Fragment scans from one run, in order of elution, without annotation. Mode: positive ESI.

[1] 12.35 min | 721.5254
95.094 7
99.079 8
109.101 9
135.116 11
165.089 11
189.124 12
193.120 8
219.174 8
227.200 11
247.235 10
283.262 18
305.994 9
311.297 8
353.247 8
367.136 9
463.343 9
466.331 8
497.273 10
609.399 21
610.391 8
611.403 16
667.455 7
667.783 24
668.465 14
718.550 11
719.489 8
719.532 16
721.524 100

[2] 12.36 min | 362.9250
90.977 19
105.035 70
106.037 16
158.958 9
163.075 100
164.087 9
165.087 13
216.986 6
226.960 7
227.967 7
243.091 8
243.112 7
244.100 9
360.365 7
361.186 7

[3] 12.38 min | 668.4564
117.091 36
175.132 44
186.124 46
215.144 56
233.175 42
244.161 28
313.195 36
351.219 35
365.136 44
380.244 56
389.249 88
409.264 59
409.764 29
438.291 44
438.793 32
447.291 100
467.305 65
467.808 37
496.328 31
503.310 27
505.334 66
525.343 30
563.371 50
621.416 74
622.417 30
665.556 44
666.571 31
668.454 93

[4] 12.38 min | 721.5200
117.096 9
119.098 13
139.115 9
151.145 9
169.086 11
173.114 11
175.129 10
229.152 8
281.242 12
283.264 19
311.292 16
379.261 10
385.233 10
404.278 9
433.260 10
465.335 11
465.375 10
497.261 16
609.400 48
610.407 11
611.409 10
667.454 10
667.783 24
676.099 11
718.552 17
719.537 16
719.575 19
721.522 100

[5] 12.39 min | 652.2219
139.074 2
255.228 5
337.104 100
338.106 18
339.114 2
369.235 7
649.526 2

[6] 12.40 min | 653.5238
117.091 3
226.949 2
315.167 3
337.104 100
337.173 2
338.107 23
339.108 7
345.246 2
369.240 15
371.252 3
651.437 3
651.576 6
653.529 21

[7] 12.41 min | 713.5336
109.046 11
135.083 9
163.151 9
171.124 10
175.030 10
175.068 10
207.121 9
215.178 14
231.137 9
247.167 9
249.141 10
280.176 9
301.186 13
380.751 10
398.389 8
401.232 42
402.234 21
403.247 12
427.281 9
648.113 10
667.785 11
668.784 10
705.465 13
711.464 10
711.523 12
711.555 17
711.598 11
713.537 100

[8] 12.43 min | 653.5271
337.102 100
338.107 20
339.104 2
343.227 5
369.235 3
651.559 5
653.530 29

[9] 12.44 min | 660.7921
115.074 29
117.090 52
157.120 35
166.128 13
175.132 100
186.125 31
197.115 13
215.163 23
233.175 91
309.280 35
311.288 26
331.215 29
343.224 19
349.260 15
389.251 36
425.309 15
447.291 58
465.346 14
483.360 15
503.320 15
505.336 61
506.335 15
541.390 15
563.375 58
564.381 29
621.416 51
657.518 15
658.520 20

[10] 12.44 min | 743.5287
137.103 9
157.121 7
158.965 8
183.102 11
206.141 9
215.138 7
226.954 23
233.172 19
245.073 9
279.185 8
283.266 10
303.194 7
305.878 7
307.273 8
331.234 8
369.263 7
395.359 9
397.395 13
462.344 8
464.829 8
488.347 8
503.322 10
563.378 10
612.420 11
612.905 8
739.586 23
740.591 9
741.589 100

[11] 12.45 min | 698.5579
88.040 10
109.104 14
121.099 11
137.104 12
151.111 16
171.102 11
215.202 11
233.074 10
251.250 10
271.249 12
308.263 13
320.198 10
327.361 10
359.217 13
385.221 17
387.246 24
388.250 11
414.353 12
415.280 12
416.943 10
421.329 11
560.506 16
642.448 12
666.456 11
695.574 40
696.511 11
696.576 17
698.556 100

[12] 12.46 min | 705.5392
97.096 3
158.972 4
175.130 3
205.198 4
207.138 4
226.949 5
235.209 4
247.196 3
255.171 3
255.221 3
261.181 4
309.276 4
311.293 14
315.291 6
344.230 4
351.239 4
365.134 100
365.355 3
366.136 12
411.348 4
423.363 4
435.274 9
637.976 3
639.494 3
640.416 3
702.531 4
703.508 7
705.532 41

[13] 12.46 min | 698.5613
97.102 8
147.111 8
175.116 9
191.181 7
209.155 7
210.156 8
221.153 14
243.216 8
251.239 12
283.267 8
303.192 7
308.250 15
309.279 21
345.017 9
387.254 9
388.270 9
417.265 17
457.406 7
560.499 51
562.521 9
633.470 11
677.448 10
695.511 17
695.566 36
696.458 10
696.514 18
696.579 28
698.559 100

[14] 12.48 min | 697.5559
100.083 3
123.117 4
141.090 4
197.118 3
205.105 3
207.132 3
234.121 3
255.237 7
256.234 4
284.264 3
302.178 3
308.256 4
312.999 3
385.225 5
387.240 5
411.301 3
413.291 9
441.302 7
560.502 7
561.502 7
561.554 3
635.503 3
647.521 3
662.617 3
668.451 3
677.449 3
695.581 17
697.555 100

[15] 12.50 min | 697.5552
113.020 4
121.105 4
207.139 5
216.932 4
255.230 4
256.236 8
257.237 6
283.260 7
284.267 6
291.193 4
307.274 5
308.258 7
325.251 4
337.108 4
369.243 6
383.215 7
385.231 5
387.255 11
411.258 3
413.265 4
450.390 3
554.379 3
560.496 14
561.497 8
635.508 4
695.514 10
695.577 18
697.557 100

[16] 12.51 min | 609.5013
85.064 7
90.977 10
113.136 8
127.076 9
133.100 21
152.112 7
178.126 7
187.035 9
191.174 8
193.184 7
226.952 19
255.231 10
256.230 10
257.189 7
257.232 10
282.309 8
283.261 7
289.226 8
312.202 17
313.200 8
325.213 33
326.200 7
327.225 10
329.197 12
380.741 12
401.229 8
607.482 13
609.504 100

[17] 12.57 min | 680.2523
337.103 42
338.105 17
365.133 100
366.136 20
367.138 6
387.228 4
551.338 2
607.389 8
608.385 4
663.452 20
664.451 11
665.462 4
676.518 2
677.521 3
678.540 2

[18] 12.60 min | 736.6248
95.088 8
109.102 8
159.114 7
177.104 6
177.165 5
184.069 6
191.181 7
195.128 4
199.149 6
223.132 6
234.156 5
237.220 6
255.233 100
256.232 7
271.273 5
284.263 6
297.281 5
340.334 5
345.240 7
393.229 5
399.288 5
451.281 6
453.288 6
455.312 8
606.520 5
733.575 9
733.634 6
736.626 11

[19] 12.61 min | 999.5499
233.173 5
279.182 2
337.103 100
337.350 2
338.109 13
345.197 2
493.346 2
685.437 11
686.442 3
995.736 3
997.694 2

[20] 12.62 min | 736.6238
89.059 5
90.970 4
108.089 5
117.092 4
121.065 5
124.081 4
147.066 5
175.110 5
177.092 5
184.071 7
186.124 4
203.145 4
216.923 7
226.959 6
227.141 4
233.195 5
243.171 8
255.230 100
256.239 18
262.154 4
283.267 6
297.285 5
397.379 6
447.288 4
455.314 5
552.389 5
729.485 4
733.589 5

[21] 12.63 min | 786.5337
64.971 3
85.063 3
99.079 4
122.101 4
123.094 4
124.086 100
125.091 21
149.130 4
184.077 8
231.154 4
233.174 4
235.126 4
273.053 4
337.103 4
393.220 4
433.357 3
445.197 5
445.236 13
491.432 3
533.434 4
603.483 4
604.561 5
625.628 5
641.477 3
782.623 4
782.657 5
783.582 13
784.630 6

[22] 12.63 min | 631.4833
105.075 9
106.994 11
121.094 9
146.099 8
226.945 12
233.118 7
270.247 18
274.102 9
283.261 100
284.265 60
292.183 7
293.201 7
296.929 7
305.168 7
313.272 7
318.176 8
319.191 35
320.195 11
345.241 30
347.228 9
348.233 13
365.132 9
366.108 9
390.173 8
629.459 12
629.510 22
629.934 7
631.487 25

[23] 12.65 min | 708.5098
141.092 5
157.123 8
191.176 5
207.134 5
209.113 5
267.161 5
297.169 13
337.101 6
361.238 8
365.135 89
366.134 28
379.259 5
455.312 9
495.265 53
496.267 30
551.327 100
552.326 31
607.390 65
608.392 25
609.393 6
663.454 66
664.455 24
665.460 7
666.472 5
705.537 7
705.566 10
706.557 8
706.620 8

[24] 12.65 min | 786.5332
99.084 4
123.098 3
124.088 100
125.071 5
125.084 7
139.080 3
154.097 3
157.117 3
184.071 10
255.234 4
307.260 15
308.156 3
308.275 4
324.257 3
327.289 3
333.200 3
365.227 3
383.276 3
385.232 3
475.310 3
497.331 3
581.023 3
587.548 3
720.638 4
764.192 4
783.601 5
784.577 6
784.670 3

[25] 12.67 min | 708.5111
95.090 4
119.133 4
177.114 7
267.157 9
279.156 7
283.265 6
337.103 4
363.169 4
365.133 100
366.137 19
370.333 4
439.201 8
440.212 10
455.315 5
495.264 43
496.267 14
497.279 4
551.324 67
552.332 32
607.391 84
608.393 32
609.400 10
663.452 62
664.457 28
665.459 8
705.510 5
705.570 13
708.514 11

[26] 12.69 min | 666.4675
117.090 29
157.115 12
175.131 31
186.126 9
226.947 9
233.171 12
291.214 16
365.137 12
389.254 19
390.252 9
447.291 30
495.263 44
496.323 8
505.335 24
551.328 61
552.336 30
553.340 13
554.373 8
563.377 27
607.389 100
608.392 54
609.406 12
621.418 19
622.423 9
650.564 10
663.453 64
663.545 20
664.453 44

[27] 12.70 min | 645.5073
104.012 9
157.125 7
159.085 7
179.108 7
183.126 8
189.164 7
207.132 8
251.121 12
255.231 100
256.235 18
283.264 26
297.274 13
303.169 8
303.224 10
307.186 10
311.298 7
319.187 73
320.194 8
337.103 23
339.324 16
380.753 9
400.272 9
435.063 11
447.313 8
519.191 7
642.531 14
643.491 27
645.508 17

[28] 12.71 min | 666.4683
99.081 12
117.090 12
157.123 18
175.130 30
233.173 25
273.176 11
351.227 17
365.134 30
389.253 20
447.294 36
487.319 15
495.263 22
503.317 15
505.334 33
506.344 12
525.350 13
551.326 58
552.331 35
563.375 20
564.377 12
607.392 100
608.392 66
621.415 27
622.403 11
663.452 62
663.555 19
664.454 49
664.542 14

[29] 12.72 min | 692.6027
134.104 3
149.135 5
151.112 4
207.134 5
218.915 3
226.954 4
251.177 3
253.220 3
255.230 100
256.234 16
283.262 12
284.271 3
297.277 9
298.280 4
345.238 4
379.252 4
387.320 3
409.274 4
473.499 4
505.357 3
612.413 3
627.429 3
651.698 3
667.788 3
668.115 6
689.474 4
689.538 3
690.565 7

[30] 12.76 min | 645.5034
120.094 7
121.102 9
128.158 7
134.104 9
149.055 8
216.104 6
233.119 9
255.232 100
256.245 6
273.214 6
283.267 11
297.277 25
299.269 9
307.181 15
311.293 7
319.187 75
320.196 6
331.192 16
337.104 11
397.382 8
415.363 6
532.950 6
554.861 6
597.002 6
633.917 6
642.520 8
643.505 19
645.509 31

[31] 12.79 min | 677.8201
115.077 4
117.090 8
157.119 5
226.954 3
309.272 3
337.104 51
338.105 9
365.135 100
366.137 22
367.138 3
369.271 2
389.252 5
447.296 2
551.327 2
551.350 3
552.330 2
607.385 13
608.394 3
663.453 28
664.456 11
675.557 2

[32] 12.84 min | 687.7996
117.094 15
157.123 19
175.129 16
186.125 17
215.142 11
233.174 14
291.215 10
313.194 10
331.222 10
371.235 11
389.247 20
409.262 26
438.285 17
438.790 16
447.292 35
467.310 24
467.810 12
496.332 17
496.836 14
505.337 19
554.364 9
563.377 11
564.378 9
621.419 23
679.459 19
685.435 100
685.533 11
687.803 21

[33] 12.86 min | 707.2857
115.073 3
118.095 3
125.105 3
159.114 5
163.002 3
173.129 3
227.204 3
243.098 3
243.174 3
267.155 5
283.255 5
313.196 5
361.231 3
362.257 3
365.135 100
366.139 21
366.181 3
421.267 3
427.259 3
427.295 4
441.327 3
495.255 5
607.390 10
608.393 4
608.527 3
663.444 5
687.139 5
705.566 14

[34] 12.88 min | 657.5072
121.068 4
159.117 3
162.099 3
177.011 3
177.129 4
190.132 3
195.126 3
205.041 3
249.173 3
283.168 3
283.261 3
307.261 4
311.299 6
317.171 100
318.175 14
331.210 3
335.184 3
345.196 3
347.219 5
365.139 5
372.232 3
373.237 3
375.253 6
542.425 4
653.532 3
654.534 23
655.530 20
657.504 24

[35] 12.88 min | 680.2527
87.044 3
99.079 3
115.075 5
117.091 16
157.121 6
175.133 18
186.122 4
233.178 6
291.217 3
331.210 6
337.103 52
338.107 14
365.135 100
366.135 23
367.145 3
389.247 6
447.294 13
448.297 3
495.260 8
505.331 11
551.322 9
552.328 3
563.377 8
564.380 4
607.389 16
608.388 5
621.419 13
677.516 4

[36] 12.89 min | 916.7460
98.065 6
107.087 9
108.083 8
133.098 8
175.135 6
191.016 7
198.018 9
242.203 6
309.275 100
310.285 12
311.285 7
325.261 7
351.222 6
395.294 6
407.345 7
414.324 6
448.291 6
487.325 6
530.385 8
565.369 7
615.403 9
623.533 6
688.492 7
912.654 11
912.742 6
913.689 14
914.669 16
916.738 32

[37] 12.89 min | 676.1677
90.977 2
117.090 5
157.124 3
175.128 3
215.148 4
215.169 2
233.180 5
273.178 2
281.243 5
291.218 4
309.277 5
337.104 40
338.107 7
349.256 3
365.063 3
365.135 100
366.137 14
389.246 4
409.779 3
467.312 3
505.323 4
506.347 2
563.371 2
607.395 4
663.450 5
673.526 8
674.515 3

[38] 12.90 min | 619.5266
93.083 7
121.101 10
135.080 8
137.130 7
147.015 8
153.126 8
185.114 16
189.126 10
199.146 8
210.091 7
210.109 7
213.168 8
218.917 9
261.112 9
276.161 10
305.190 15
307.265 10
309.282 8
311.296 40
312.296 24
333.207 9
359.242 8
616.421 9
616.772 8
617.403 7
617.470 8
617.512 10
619.523 100

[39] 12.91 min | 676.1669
115.075 4
149.144 3
157.121 3
175.134 9
195.808 3
226.951 3
233.173 8
281.254 3
291.214 4
309.279 6
337.103 60
363.262 5
365.134 100
366.138 14
388.246 3
389.223 3
389.266 4
418.284 4
465.340 3
467.312 3
505.337 5
536.490 3
563.382 6
607.389 4
621.411 4
663.447 6
672.533 3
673.538 11

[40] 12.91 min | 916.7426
175.143 9
205.132 5
239.092 7
242.195 5
243.223 5
305.246 6
307.786 6
309.278 100
310.281 21
311.273 6
317.167 6
337.092 8
344.228 5
365.135 7
381.256 7
413.270 7
418.274 6
439.288 5
444.332 5
533.376 8
592.452 6
633.479 9
779.569 5
780.564 7
912.661 6
912.748 6
913.684 11
913.761 8

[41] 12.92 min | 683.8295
99.080 17
115.074 29
117.091 85
157.103 17
157.122 38
175.131 100
186.123 61
215.144 41
233.174 87
244.163 20
273.184 32
291.216 28
302.208 23
331.211 17
366.138 23
389.250 46
409.265 19
438.289 25
447.290 70
467.308 22
496.328 26
505.331 60
525.347 18
563.373 51
621.416 49
622.420 19
679.463 53
680.464 23

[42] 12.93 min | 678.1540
115.074 2
117.095 6
157.126 2
160.139 2
175.132 6
226.954 3
233.174 5
291.223 3
337.102 40
338.103 8
349.258 4
365.134 100
366.138 22
367.144 3
367.270 3
389.252 3
407.287 2
425.312 4
447.294 3
500.381 3
505.330 4
551.321 2
607.394 3
616.458 2
621.409 2
663.450 9
664.451 2
675.520 4

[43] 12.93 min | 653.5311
195.104 3
317.178 5
337.103 100
338.105 12
339.107 3
367.221 2
651.535 2
653.532 18

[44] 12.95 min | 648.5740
111.080 3
195.103 2
255.233 23
256.238 5
283.259 9
297.276 3
337.104 100
338.106 15

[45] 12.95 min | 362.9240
90.979 8
104.876 10
105.034 94
119.087 11
135.043 10
136.048 12
158.964 39
163.073 100
163.103 10
164.079 34
165.076 10
224.113 6
243.098 19
264.847 7
360.336 6

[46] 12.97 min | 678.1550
115.074 5
117.092 9
121.102 2
157.121 5
173.119 2
175.133 12
176.135 2
186.125 2
224.168 4
233.177 8
291.219 5
337.104 59
338.109 15
349.260 3
365.135 100
366.137 24
367.139 3
389.254 3
425.306 4
447.293 4
448.294 2
505.334 4
563.379 4
607.380 3
607.415 2
621.413 7
663.457 3

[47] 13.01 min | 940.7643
107.087 7
123.101 10
133.082 13
157.086 9
176.133 8
197.129 11
202.087 7
217.117 7
226.944 10
253.117 8
283.262 100
284.264 13
299.727 9
339.307 7
347.135 7
354.898 7
424.361 8
595.464 9
632.487 7
681.468 7
737.626 11
905.375 8
936.788 7
937.709 21
937.766 11
938.714 9
938.821 13
940.755 45

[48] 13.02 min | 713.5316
133.099 12
153.090 12
190.089 9
205.033 12
226.950 9
233.026 21
283.263 8
288.090 9
311.227 9
331.921 11
365.240 10
381.349 9
400.300 9
401.228 100
402.238 14
403.247 11
427.255 9
429.262 10
431.318 17
686.816 11
687.135 19
687.178 11
687.466 21
688.469 11
710.512 18
711.564 34
711.843 9
713.533 57

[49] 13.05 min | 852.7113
117.087 7
133.099 8
137.092 6
147.117 5
219.210 6
273.142 7
283.263 100
284.267 11
285.268 6
327.292 6
337.106 8
338.100 7
356.063 7
395.369 6
397.359 6
493.366 6
498.281 6
539.443 16
563.363 5
565.416 10
566.427 10
595.384 7
717.606 6
781.606 8
848.703 6
849.684 23
850.624 5
850.702 8

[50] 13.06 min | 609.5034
87.978 5
96.087 6
115.072 5
177.113 5
177.131 8
183.106 5
200.949 4
207.176 4
209.114 6
245.220 6
256.230 12
267.117 4
268.164 4
283.263 4
284.267 5
297.144 6
310.308 6
325.213 4
329.219 4
329.252 8
337.108 7
427.301 7
504.342 4
607.454 5
607.521 29
607.682 5
609.502 100

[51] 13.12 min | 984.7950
83.061 9
118.095 8
124.085 8
127.074 9
157.123 10
191.094 12
221.145 9
223.091 9
225.153 12
226.955 14
243.164 10
251.129 8
271.268 8
283.259 100
284.270 20
398.287 8
430.930 11
431.298 11
433.200 10
462.356 8
548.861 9
553.423 10
556.465 10
777.433 8
899.628 13
981.680 13
981.740 14
984.789 68

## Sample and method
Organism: Homo sapiens
Acquired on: maXis
Study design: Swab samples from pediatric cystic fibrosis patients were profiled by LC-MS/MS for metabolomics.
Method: maXis LC-MS/MS
Clinical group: pediatric cystic fibrosis
Project: Pediatric CF samples
Repository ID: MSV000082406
